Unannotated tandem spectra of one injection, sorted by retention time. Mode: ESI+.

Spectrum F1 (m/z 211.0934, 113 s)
# MZ	rel_int
211.0896	100
197.0719	6
196.0646	37
184.0950	6
183.0929	36
182.0838	3
181.0748	4
169.0735	9
168.0702	80
110.0754	4

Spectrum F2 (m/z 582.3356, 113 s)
# MZ	rel_int
582.3287	39
465.2428	11
368.1962	15
351.1698	14
343.2366	11
240.1374	42
215.1404	100
180.0778	12
129.1035	78
84.0820	15

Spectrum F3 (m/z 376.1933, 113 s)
# MZ	rel_int
312.1937	100
294.1804	33
239.1414	98
230.1562	21
229.1580	51
217.0851	16
203.1236	18
200.0802	17
153.1037	35
125.0726	20

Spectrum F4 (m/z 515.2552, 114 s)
# MZ	rel_int
303.1344	10
302.1384	100
244.1309	37
216.1431	13
205.0849	17
191.7687	10
186.1263	31
169.1007	13
155.0847	12
141.1028	26

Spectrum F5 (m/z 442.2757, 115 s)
# MZ	rel_int
244.1328	62
231.1174	11
230.1164	100
227.1061	12
213.0898	25
185.1682	10
173.1300	15
147.0794	18
86.0983	10
70.0653	10

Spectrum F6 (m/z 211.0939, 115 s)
# MZ	rel_int
197.0693	6
196.0659	53
193.0804	5
184.0943	6
183.0934	46
182.0870	4
181.0742	5
169.0724	15
168.0701	100

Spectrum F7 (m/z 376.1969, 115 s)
# MZ	rel_int
313.1948	24
312.1955	100
294.1794	17
267.1433	15
239.1399	64
229.1569	62
181.0974	27
153.1011	26
136.0795	15
125.0723	54

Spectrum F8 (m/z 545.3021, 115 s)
# MZ	rel_int
332.1573	10
331.1628	16
316.1911	15
314.1397	8
230.1162	72
216.1470	8
215.1410	100
213.0894	13
195.0781	17
119.0828	18

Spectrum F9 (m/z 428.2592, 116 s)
# MZ	rel_int
314.1617	5
245.1344	4
244.1307	100
227.1052	14
217.1215	8
216.1213	5
157.1349	8
147.0776	37
130.0514	9
86.0976	5

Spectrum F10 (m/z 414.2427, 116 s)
# MZ	rel_int
245.1340	11
244.1323	100
238.1340	6
227.1009	11
214.1201	5
213.1222	31
172.1563	7
171.1480	7
147.0828	22
70.0629	6

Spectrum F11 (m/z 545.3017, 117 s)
# MZ	rel_int
331.1621	18
316.1863	20
314.1386	13
298.1756	16
230.1148	73
215.1397	100
213.0919	13
199.1090	14
171.1134	17
119.0835	20

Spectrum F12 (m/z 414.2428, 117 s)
# MZ	rel_int
245.1337	13
244.1311	100
228.1041	6
227.1031	9
214.1348	6
213.1244	27
147.0774	37
143.1192	7
130.0533	7
86.0975	9

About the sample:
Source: Pseudomonas aeruginosa
Instrument: microTOF LC
Genotype: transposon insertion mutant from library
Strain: PA14
Extract: ethyl acetate/methanol
Project: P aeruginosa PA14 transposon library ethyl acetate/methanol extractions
